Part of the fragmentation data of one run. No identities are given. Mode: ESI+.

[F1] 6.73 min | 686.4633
144.080 | 14.9
166.096 | 15.1
188.074 | 7.4
335.213 | 7.7
341.332 | 7.0
347.163 | 9.3
377.211 | 10.8
481.291 | 6.8
551.303 | 8.6
572.453 | 7.4
598.344 | 6.8
598.890 | 7.4
642.915 | 15.3
686.455 | 100.0

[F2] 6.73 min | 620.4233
89.061 | 97.6
113.055 | 59.5
133.083 | 47.6
166.099 | 100.0
212.109 | 45.2
263.238 | 61.9
264.273 | 85.7
288.198 | 52.4
381.273 | 45.2
413.294 | 88.1
421.236 | 73.8
451.115 | 50.0
472.342 | 59.5
552.323 | 38.1

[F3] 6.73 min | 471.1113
83.093 | 5.8
99.106 | 6.8
116.055 | 27.0
172.115 | 100.0
179.991 | 7.0
288.047 | 10.1
303.179 | 6.0
311.290 | 35.6
328.326 | 10.9
343.290 | 6.6
368.351 | 76.8
369.355 | 27.0
370.355 | 8.0
468.434 | 26.0

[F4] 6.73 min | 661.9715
117.095 | 54.0
133.083 | 57.1
144.075 | 100.0
177.120 | 65.1
188.101 | 58.7
224.157 | 55.6
258.144 | 52.4
287.139 | 79.3
333.186 | 81.0
347.139 | 52.4
439.228 | 57.1
465.263 | 79.3
494.312 | 50.8
587.712 | 50.8

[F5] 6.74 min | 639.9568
89.058 | 45.9
122.064 | 63.9
125.132 | 45.9
135.120 | 54.1
166.092 | 55.8
210.118 | 54.1
310.301 | 47.5
333.180 | 100.0
375.208 | 50.8
377.202 | 45.9
507.278 | 57.4
528.409 | 45.9
553.670 | 52.4
569.286 | 47.5

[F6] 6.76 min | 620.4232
89.059 | 100.0
111.118 | 47.4
123.123 | 33.1
133.086 | 48.1
144.080 | 30.8
177.112 | 91.0
308.171 | 27.1
326.276 | 25.6
377.214 | 73.0
413.280 | 26.3
421.248 | 31.6
609.243 | 35.4
613.341 | 33.8
617.784 | 27.1

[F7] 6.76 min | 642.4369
87.043 | 51.4
89.064 | 74.3
133.086 | 73.3
144.072 | 37.1
166.097 | 60.0
177.115 | 100.0
188.114 | 39.0
191.134 | 39.0
210.108 | 40.9
309.192 | 47.6
333.191 | 45.7
377.214 | 61.9
393.219 | 40.0
479.251 | 32.4

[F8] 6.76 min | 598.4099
89.064 | 11.4
122.064 | 12.0
144.074 | 10.6
155.125 | 10.6
166.089 | 12.3
188.106 | 11.4
260.163 | 13.2
286.174 | 10.3
296.184 | 10.3
298.205 | 12.6
422.256 | 11.1
497.270 | 12.6
581.378 | 12.6
596.290 | 100.0

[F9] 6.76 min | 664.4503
144.080 | 91.6
166.092 | 100.0
177.112 | 73.2
211.116 | 59.2
221.142 | 43.7
262.122 | 43.7
289.156 | 42.3
333.194 | 47.9
377.216 | 60.6
466.266 | 45.1
515.362 | 43.7
597.533 | 49.3
620.918 | 57.8
661.396 | 46.5

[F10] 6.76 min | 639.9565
131.061 | 34.6
133.087 | 100.0
166.095 | 83.3
177.112 | 57.7
180.101 | 66.7
221.135 | 53.9
288.191 | 38.5
293.207 | 42.3
421.242 | 85.9
436.200 | 42.3
456.301 | 39.7
457.295 | 39.7
523.278 | 35.9
619.941 | 34.6

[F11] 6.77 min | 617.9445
144.080 | 48.5
177.103 | 52.9
188.105 | 50.0
190.055 | 55.9
210.117 | 66.2
266.173 | 51.5
333.246 | 50.0
375.211 | 67.6
377.212 | 100.0
421.225 | 77.9
463.271 | 54.4
465.262 | 61.8
544.662 | 63.2
615.432 | 77.9

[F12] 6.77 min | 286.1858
146.064 | 13.4
147.072 | 24.2
158.060 | 15.8
159.063 | 9.3
162.059 | 17.7
174.054 | 21.1
175.064 | 100.0
176.070 | 15.2
186.056 | 84.4
187.056 | 19.9
188.068 | 41.9
202.087 | 12.1
214.090 | 10.6
240.218 | 11.2

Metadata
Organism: Pseudomonas aeruginosa
MS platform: microTOF LC
Run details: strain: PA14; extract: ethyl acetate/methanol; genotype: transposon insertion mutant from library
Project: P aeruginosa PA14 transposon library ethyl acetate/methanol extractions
